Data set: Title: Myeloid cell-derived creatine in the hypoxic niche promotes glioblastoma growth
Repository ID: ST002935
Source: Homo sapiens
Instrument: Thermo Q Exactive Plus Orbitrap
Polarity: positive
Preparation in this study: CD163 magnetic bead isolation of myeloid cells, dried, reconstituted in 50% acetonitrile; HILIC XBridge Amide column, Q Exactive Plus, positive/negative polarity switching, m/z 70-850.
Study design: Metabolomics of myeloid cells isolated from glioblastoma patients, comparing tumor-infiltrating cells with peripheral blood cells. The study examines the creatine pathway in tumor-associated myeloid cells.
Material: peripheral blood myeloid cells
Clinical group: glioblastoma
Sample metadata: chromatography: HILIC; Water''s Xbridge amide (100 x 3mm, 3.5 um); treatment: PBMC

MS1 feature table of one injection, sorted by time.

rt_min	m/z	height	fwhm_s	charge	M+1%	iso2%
9.81	295.1892	7.4e4	13	-	-	-
9.81	438.8061	7.4e4	19	-	-	-
9.81	126.0549	6.5e4	25	-	-	-
9.81	79.9641	5.9e4	15	-	-	-
9.81	135.1015	5.1e4	19	-	-	-
9.84	136.9468	3.6e5	17	-	-	-
9.84	250.8078	1.6e5	21	-	-	-
9.84	314.7871	1.3e5	19	-	-	-
9.84	340.8294	1.3e5	19	-	-	-
9.84	199.1077	1.2e5	172	-	-	-
9.84	278.8294	1.2e5	19	-	-	-
9.84	358.8343	1.2e5	17	-	-	-
9.84	131.1179	1.2e5	172	-	-	-
9.84	136.8840	1.1e5	8	-	-	-
9.84	233.0784	9.3e4	21	-	-	-
9.84	136.9293	8.6e4	19	-	-	-
9.84	174.8958	8.2e4	23	-	-	-
9.84	316.7852	6.9e4	17	-	-	-
9.84	96.0636	4.6e4	10	-	-	-
9.88	310.1131	2.0e5	10	-	-	-
9.88	312.8078	1.4e5	19	-	-	-
9.88	350.7636	1.1e5	21	-	-	-
9.88	196.9520	8.3e4	23	-	-	-
9.88	127.0866	7.3e4	6	-	-	-
9.88	284.1621	6.6e4	19	-	-	-
9.88	365.1567	6.3e4	23	-	-	-
9.91	158.1651	3.9e5	13	-	-	-
9.91	130.0862	1.6e5	27	-	-	-
9.91	258.8784	1.4e5	21	-	-	-
9.91	216.8677	1.3e5	8	-	-	-
9.91	76.0757	1.3e5	11	-	-	-
9.91	194.1174	1.0e5	8	-	-	-
9.91	194.8988	6.4e4	21	-	-	-
9.94	96.9218	3.3e5	13	-	-	-
9.94	72.0808	1.8e5	72	-	-	-
9.97	180.9872	4.0e5	7	-	-	-
9.97	207.1590	2.1e5	176	-	-	-
10.00	532.9602	3.3e5	9	-	-	-
10.00	146.9254	2.7e5	9	-	-	-
10.00	168.9459	2.7e5	7	-	-	-
10.03	60.0446	4.4e5	188	-	-	-
10.03	332.9517	3.9e5	23	-	-	-
10.03	105.0379	3.5e5	14	-	-	-
10.03	79.0291	3.3e5	179	-	-	-
10.03	426.9869	3.1e5	16	-	-	-
10.06	202.9433	3.3e5	9	-	-	-
10.06	224.1855	3.2e5	192	-	-	-
10.09	202.0062	3.4e5	9	-	-	-
10.09	70.0651	2.6e5	14	-	-	-
10.13	580.4714	3.8e5	11	-	-	-
10.13	368.9729	3.4e5	13	-	-	-
10.16	410.9569	3.8e5	18	-	-	-
10.16	268.1040	3.7e5	197	-	-	-
10.19	654.9667	3.7e5	16	-	-	-
10.21	534.9753	4.1e5	11	-	-	-
10.21	299.0088	2.9e5	16	-	-	-
10.21	164.0294	2.1e5	20	-	-	-
10.24	105.0044	3.4e5	14	-	-	-
10.24	132.0031	2.6e5	20	-	-	-
10.30	527.9926	4.1e5	12	-	-	-
10.30	294.9635	3.1e5	20	-	-	-
10.36	435.9867	4.0e5	21	-	-	-
10.36	138.0129	3.4e5	23	-	-	-
10.39	855.4984	3.8e5	19	-	-	-
10.39	354.0088	3.6e5	15	-	-	-
10.44	64.0205	3.9e5	25	-	-	-
10.44	93.6675	3.7e5	17	-	-	-
10.47	90.0913	3.9e5	16	-	-	-
10.53	164.9480	3.9e5	40	-	-	-
10.56	622.9748	3.9e5	15	-	-	-
10.56	410.9568	2.8e5	16	-	-	-
10.59	186.9264	4.0e5	54	-	-	-
10.59	187.0863	3.8e5	35	-	-	-
10.59	62.4863	3.6e5	50	-	-	-
10.59	121.9743	3.2e5	9	-	-	-
10.61	268.9706	3.9e5	10	-	-	-
10.61	63.1089	2.3e5	12	-	-	-
10.64	469.3281	4.1e5	39	-	-	-
10.64	707.9871	4.0e5	12	-	-	-
10.64	105.0046	3.0e5	23	-	-	-
10.67	76.4791	2.4e5	11	-	-	-
10.74	64.0218	4.1e5	19	-	-	-
10.74	64.0296	4.0e5	31	-	-	-
10.74	60.0446	3.4e5	10	-	-	-
10.76	108.2497	3.8e5	45	-	-	-
10.79	186.9043	4.1e5	16	-	-	-
10.79	269.1175	3.3e5	17	-	-	-
10.79	68.9958	2.9e5	18	-	-	-
10.82	166.0169	2.8e5	20	-	-	-
10.90	267.2160	4.0e5	16	-	-	-
10.90	64.0100	2.8e5	9	-	-	-
10.93	624.9292	3.8e5	10	-	-	-
10.93	285.9758	3.8e5	8	-	-	-
10.93	81.9878	3.5e5	25	-	-	-
10.93	204.9675	2.7e5	14	-	-	-
11.00	169.9800	4.1e5	16	-	-	-
11.00	400.9719	2.9e5	53	1	30	-
11.00	161.9928	2.9e5	18	-	-	-
11.00	318.9001	2.7e5	16	-	-	-
11.00	438.9425	2.2e5	10	-	-	-
11.00	330.0728	2.1e5	12	-	-	-
11.00	251.9833	1.9e5	6	-	-	-
11.00	226.9304	1.9e5	20	-	-	-
11.00	122.9643	1.8e5	20	-	-	-
11.00	344.9843	1.7e5	12	-	-	-
11.00	394.2893	1.5e5	77	-	-	-
11.03	380.9004	3.9e5	14	-	-	-
11.03	121.9743	3.1e5	12	-	-	-
11.03	212.9358	2.8e5	18	-	-	-
11.03	358.9183	2.6e5	18	-	-	-
11.03	82.9449	2.5e5	10	-	-	-
11.03	203.2231	2.2e5	8	-	-	-
11.03	262.9817	1.4e5	24	-	-	-
11.03	404.2066	1.4e5	50	-	-	-
11.03	524.9037	1.3e5	14	-	-	-
11.03	164.9301	1.2e5	8	-	-	-
11.03	120.9403	1.2e5	14	-	-	-
11.03	266.9232	1.1e5	12	-	-	-
11.03	442.9005	9.4e4	14	-	-	-
11.03	546.8854	6.9e4	10	-	-	-
11.07	308.0909	3.2e5	127	-	-	-
11.07	274.9105	2.0e5	12	-	-	-
11.07	270.8945	1.9e5	12	-	-	-
11.07	186.9122	1.7e5	18	-	-	-
11.07	96.9218	1.5e5	61	-	-	-
11.07	226.9045	1.4e5	12	-	-	-
11.07	136.9402	1.3e5	63	-	-	-
11.07	292.8764	1.2e5	16	-	-	-
11.07	123.9715	1.1e5	8	-	-	-
11.07	352.0548	1.1e5	16	-	-	-
11.07	148.0603	9.8e4	12	-	-	-
11.07	209.9727	9.1e4	10	-	-	-
11.07	112.1121	7.6e4	22	-	-	-
11.07	147.1622	5.7e4	55	-	-	-
11.10	188.1757	4.2e5	61	-	-	-
11.10	78.9557	4.0e5	44	-	-	-
11.10	222.0050	3.1e5	36	-	-	-
11.10	90.0913	2.9e5	75	-	-	-
11.10	261.1310	1.3e5	22	-	-	-
11.10	146.9255	1.1e5	24	-	-	-
11.10	246.2307	1.1e5	57	-	-	-
11.10	312.8922	9.7e4	34	-	-	-
11.10	84.0574	8.8e4	38	-	-	-
11.10	464.8827	8.1e4	18	-	-	-
11.10	462.9031	7.5e4	12	-	-	-
11.10	399.9783	7.3e4	44	-	-	-
11.10	120.0557	6.8e4	282	-	-	-
11.10	393.2091	6.6e4	22	-	-	-
11.10	542.8571	5.3e4	14	-	-	-
11.10	113.0709	5.2e4	38	-	-	-
11.10	506.9364	5.1e4	32	-	-	-
11.10	163.9721	4.3e4	26	-	-	-
11.10	392.9158	3.5e4	12	-	-	-
11.13	349.0174	2.1e5	8	-	-	-
11.13	370.9992	9.1e4	8	-	-	-
11.13	548.8653	6.8e4	12	-	-	-
11.13	340.8819	6.2e4	12	-	-	-
11.13	139.0866	5.0e4	28	-	-	-
11.13	188.9092	4.8e4	16	-	-	-
11.13	374.8923	4.0e4	28	-	-	-
11.17	122.9455	2.2e5	44	-	-	-
11.17	184.9199	1.4e5	40	-	-	-
11.17	228.9099	7.4e4	24	-	-	-
11.20	217.1046	1.0e5	63	-	-	-
11.20	287.2441	3.9e4	12	-	-	-
11.20	387.1799	3.8e4	59	-	-	-
11.20	294.8734	3.5e4	12	-	-	-
11.20	564.8384	2.0e4	16	-	-	-
11.23	74.0600	2.6e5	43	-	-	-
11.23	94.0525	1.2e5	71	-	-	-
11.23	146.0811	9.6e4	46	-	-	-
11.23	449.2870	4.7e4	12	-	-	-
11.23	242.8786	3.4e4	40	-	-	-
11.23	300.9465	2.4e4	12	-	-	-
11.26	290.8842	4.5e4	16	-	-	-
11.26	499.0588	3.9e4	8	-	-	-
11.26	588.9211	3.9e4	32	-	-	-
11.26	482.9573	3.7e4	8	-	-	-
11.26	136.0757	3.6e4	42	-	-	-
11.26	126.0662	2.5e4	47	-	-	-
11.26	348.8685	2.5e4	45	-	-	-
11.26	321.1309	1.6e4	16	-	-	-
11.29	133.1335	4.4e4	55	-	-	-
11.29	121.0163	2.9e4	50	-	-	-
11.29	173.0785	2.7e4	46	-	-	-
11.29	179.0637	2.5e4	24	-	-	-
11.33	370.8505	2.8e4	24	-	-	-
11.36	108.0682	1.1e5	218	-	-	-
11.36	171.1128	3.6e4	41	-	-	-
11.36	215.1754	3.6e4	12	-	-	-
11.36	560.0775	3.1e4	12	-	-	-
11.36	306.8708	2.5e4	14	-	-	-
11.36	178.9248	2.2e4	43	-	-	-
11.39	370.0520	8.0e4	10	-	-	-
11.39	69.0448	4.1e4	24	-	-	-
11.39	89.0708	3.2e4	46	-	-	-
11.39	230.2478	2.9e4	53	-	-	-
11.43	348.0702	2.5e5	14	-	-	-
11.43	124.0870	1.5e5	61	-	-	-
11.43	392.0341	2.9e4	14	-	-	-
